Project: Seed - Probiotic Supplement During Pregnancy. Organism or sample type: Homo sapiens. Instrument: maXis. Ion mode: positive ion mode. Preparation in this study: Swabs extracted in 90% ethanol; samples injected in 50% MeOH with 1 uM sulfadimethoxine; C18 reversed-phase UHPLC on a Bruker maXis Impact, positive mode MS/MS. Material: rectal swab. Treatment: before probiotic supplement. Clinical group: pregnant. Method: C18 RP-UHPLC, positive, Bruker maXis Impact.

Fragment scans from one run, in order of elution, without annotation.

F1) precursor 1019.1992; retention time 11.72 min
[64.981,3]
[129.987,4]
[200.948,3]
[216.926,3]
[226.951,10]
[621.424,2]
[686.796,5]
[687.140,7]
[687.462,4]
[1019.200,100]

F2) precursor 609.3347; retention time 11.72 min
[90.978,8]
[117.959,5]
[129.988,6]
[130.988,5]
[173.016,4]
[197.976,4]
[226.948,5]
[607.322,17]
[609.333,100]

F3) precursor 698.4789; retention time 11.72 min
[437.282,5]
[466.303,4]
[680.793,5]
[681.135,5]
[696.129,83]
[696.462,100]
[696.799,69]

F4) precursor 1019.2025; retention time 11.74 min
[64.979,3]
[226.949,5]
[686.800,4]
[687.134,7]
[687.470,8]
[1019.200,100]

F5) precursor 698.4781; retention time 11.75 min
[226.952,6]
[438.288,5]
[496.333,4]
[680.794,11]
[681.124,6]
[696.127,100]
[696.463,97]
[696.794,59]

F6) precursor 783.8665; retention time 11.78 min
[216.922,8]
[226.949,18]
[265.963,7]
[337.098,8]
[686.800,44]
[687.135,32]
[687.466,22]
[688.129,12]
[706.479,6]
[781.178,11]
[782.182,13]
[783.867,100]

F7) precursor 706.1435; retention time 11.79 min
[686.797,16]
[687.130,20]
[687.467,11]
[687.803,4]
[688.135,1]
[706.143,100]

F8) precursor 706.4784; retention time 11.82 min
[226.952,1]
[365.137,1]
[686.798,9]
[687.132,11]
[687.467,7]
[687.800,2]
[688.140,1]
[706.479,100]

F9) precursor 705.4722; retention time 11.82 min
[129.990,2]
[158.963,3]
[226.951,3]
[365.138,2]
[438.285,1]
[621.424,1]
[686.797,29]
[687.131,33]
[687.466,18]
[687.797,6]
[705.473,100]

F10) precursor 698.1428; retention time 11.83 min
[117.092,6]
[175.133,7]
[185.115,5]
[186.122,6]
[226.951,12]
[351.227,5]
[379.240,6]
[380.244,10]
[380.748,6]
[389.249,5]
[409.266,19]
[438.284,9]
[438.787,8]
[445.273,5]
[447.295,6]
[467.307,18]
[467.812,8]
[495.333,6]
[496.327,14]
[496.824,8]
[505.342,5]
[525.348,6]
[525.850,6]
[553.861,5]
[612.417,5]
[681.134,8]
[696.129,77]
[696.462,100]

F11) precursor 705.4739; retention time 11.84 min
[226.953,4]
[265.962,2]
[365.134,3]
[438.293,2]
[467.304,2]
[496.330,2]
[505.332,2]
[525.353,2]
[563.381,2]
[679.458,2]
[686.798,24]
[687.133,22]
[687.467,13]
[687.799,6]
[701.585,2]
[705.472,100]

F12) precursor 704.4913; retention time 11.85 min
[117.091,15]
[129.990,12]
[158.963,14]
[226.952,23]
[331.209,10]
[389.246,10]
[409.260,11]
[438.289,17]
[467.306,11]
[467.809,14]
[496.322,16]
[505.335,13]
[525.343,12]
[554.359,12]
[679.459,10]
[686.799,100]
[687.132,68]
[687.467,36]
[687.800,28]

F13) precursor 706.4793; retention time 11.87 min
[686.800,2]
[687.133,2]
[687.467,1]
[706.480,100]

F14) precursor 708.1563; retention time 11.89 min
[705.809,6]
[706.145,88]
[706.480,100]

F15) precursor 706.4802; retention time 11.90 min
[686.798,1]
[687.131,1]
[687.467,1]
[706.479,100]

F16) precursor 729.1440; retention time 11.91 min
[705.805,5]
[706.145,85]
[706.479,100]
[706.813,69]
[707.150,33]
[707.482,14]
[707.819,5]

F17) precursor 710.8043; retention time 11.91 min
[686.796,9]
[687.130,7]
[687.468,5]
[706.479,4]
[706.815,20]
[707.148,100]
[707.482,69]
[707.817,34]
[708.154,8]
[710.805,13]

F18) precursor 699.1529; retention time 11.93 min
[117.091,34]
[157.106,21]
[175.133,22]
[233.175,23]
[342.219,20]
[351.225,30]
[371.247,21]
[380.246,73]
[389.250,41]
[409.270,97]
[409.768,32]
[438.285,100]
[438.790,39]
[447.291,54]
[467.308,88]
[467.810,47]
[468.307,21]
[496.329,66]
[496.830,44]
[505.334,45]
[525.353,58]
[525.850,46]
[554.373,49]
[563.369,26]
[583.393,27]
[621.414,32]
[696.125,21]
[696.465,42]

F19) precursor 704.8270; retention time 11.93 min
[158.963,43]
[216.920,63]
[226.952,99]
[365.136,58]
[389.250,67]
[409.265,100]
[438.289,46]
[438.783,46]
[447.292,43]
[467.307,98]
[496.326,82]
[496.830,61]
[505.337,44]
[679.462,69]
[686.800,62]
[687.131,76]
[687.461,52]
[701.155,44]

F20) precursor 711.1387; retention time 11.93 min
[686.796,11]
[687.137,17]
[687.463,13]
[687.800,7]
[706.485,6]
[706.813,12]
[707.146,22]
[707.483,100]
[707.817,61]
[708.153,31]
[708.484,6]
[711.139,44]

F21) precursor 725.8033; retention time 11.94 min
[706.145,100]
[706.480,100]
[706.815,59]
[707.148,26]
[707.486,9]

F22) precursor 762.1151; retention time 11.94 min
[216.924,9]
[226.953,22]
[706.145,90]
[706.479,100]
[706.815,60]
[707.150,38]
[707.482,13]

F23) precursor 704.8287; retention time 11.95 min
[351.222,39]
[380.245,40]
[389.250,69]
[409.263,68]
[438.284,64]
[438.786,51]
[447.289,59]
[467.308,100]
[467.806,48]
[496.332,68]
[496.829,42]
[505.332,39]
[525.352,47]
[563.372,35]
[621.412,47]
[679.453,69]
[687.136,59]

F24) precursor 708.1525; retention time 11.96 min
[706.145,87]
[706.480,100]

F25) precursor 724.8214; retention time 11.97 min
[706.145,95]
[706.480,100]
[706.813,57]
[707.148,21]
[707.476,7]
[724.818,27]

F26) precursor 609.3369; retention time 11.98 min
[129.988,1]
[158.967,2]
[200.954,1]
[216.928,1]
[226.952,2]
[607.324,22]
[609.338,100]

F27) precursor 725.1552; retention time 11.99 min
[706.145,95]
[706.479,100]
[706.815,62]
[707.148,27]
[707.484,7]
[725.156,35]

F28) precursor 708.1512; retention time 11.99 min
[706.146,86]
[706.480,100]

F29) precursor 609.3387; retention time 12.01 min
[80.948,1]
[90.978,1]
[129.988,1]
[200.950,1]
[216.923,2]
[607.323,21]
[609.338,100]

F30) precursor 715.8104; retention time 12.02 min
[115.078,5]
[158.966,4]
[186.123,3]
[216.922,8]
[226.956,4]
[265.966,5]
[365.123,3]
[408.254,4]
[466.300,4]
[495.325,4]
[700.146,3]
[700.483,4]
[712.805,3]
[715.812,100]

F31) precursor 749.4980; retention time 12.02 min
[129.991,6]
[158.965,5]
[216.922,10]
[218.919,5]
[255.932,7]
[337.110,4]
[706.147,61]
[706.481,100]
[706.815,45]
[707.148,33]
[707.480,5]
[724.828,7]
[725.153,12]
[725.494,12]
[725.833,5]
[749.496,61]

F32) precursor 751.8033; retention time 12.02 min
[90.977,8]
[129.987,5]
[158.964,9]
[200.953,6]
[216.924,19]
[226.952,13]
[706.146,84]
[706.484,100]
[706.812,77]
[707.154,29]
[707.489,14]
[725.495,7]
[725.813,9]
[726.161,8]
[749.416,6]
[749.498,85]
[749.834,79]
[749.942,7]
[750.170,59]

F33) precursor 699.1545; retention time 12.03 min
[117.093,33]
[157.104,19]
[175.134,27]
[186.124,21]
[313.198,20]
[342.217,19]
[351.225,39]
[371.240,29]
[380.247,73]
[380.748,22]
[389.253,46]
[409.267,92]
[409.769,45]
[429.283,19]
[438.289,100]
[438.790,50]
[447.293,55]
[467.309,84]
[467.809,42]
[496.330,62]
[496.830,39]
[505.332,32]
[525.350,56]
[525.852,27]
[554.369,36]
[583.891,20]
[612.414,19]
[679.459,20]

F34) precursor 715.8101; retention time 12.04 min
[80.950,4]
[90.978,4]
[175.133,5]
[216.925,5]
[226.952,7]
[379.229,3]
[380.253,3]
[398.836,4]
[408.257,7]
[409.277,4]
[466.300,3]
[524.346,4]
[525.350,3]
[612.404,3]
[700.475,5]
[700.804,4]
[713.348,3]
[715.812,100]

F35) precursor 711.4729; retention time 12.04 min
[90.978,5]
[117.093,6]
[158.962,5]
[206.897,4]
[216.923,10]
[226.952,9]
[367.147,4]
[686.795,5]
[687.132,13]
[687.465,4]
[700.473,6]
[706.479,5]
[706.819,15]
[707.153,21]
[707.481,28]
[707.820,100]
[707.920,4]
[708.152,59]
[708.489,20]
[708.819,9]
[709.164,6]
[709.499,5]
[711.471,27]

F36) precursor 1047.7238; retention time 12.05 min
[80.948,5]
[216.920,5]
[707.140,5]
[1047.728,100]

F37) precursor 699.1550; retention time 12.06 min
[117.091,34]
[157.105,20]
[175.133,31]
[186.125,25]
[313.198,35]
[342.221,21]
[351.224,29]
[371.240,28]
[380.247,72]
[380.747,32]
[389.251,60]
[409.267,100]
[409.769,36]
[438.287,93]
[438.788,54]
[447.292,51]
[467.308,86]
[467.809,34]
[468.310,21]
[496.329,69]
[496.831,41]
[505.335,35]
[525.350,61]
[525.851,30]
[554.372,28]
[554.871,19]
[583.389,22]
[679.459,20]

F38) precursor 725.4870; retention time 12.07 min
[706.148,98]
[706.482,100]
[706.816,62]
[707.150,29]
[707.482,8]
[725.491,52]

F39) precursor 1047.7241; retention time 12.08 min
[216.924,12]
[218.920,4]
[226.953,4]
[706.147,9]
[706.477,9]
[1047.724,100]

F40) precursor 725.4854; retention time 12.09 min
[706.146,79]
[706.481,100]
[706.816,57]
[707.150,20]
[707.485,9]
[725.491,53]

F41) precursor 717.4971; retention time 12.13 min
[158.972,7]
[216.920,21]
[218.919,10]
[226.955,13]
[249.917,5]
[317.908,5]
[399.252,5]
[486.325,6]
[495.322,5]
[700.149,5]
[715.374,6]
[715.481,84]
[715.809,100]
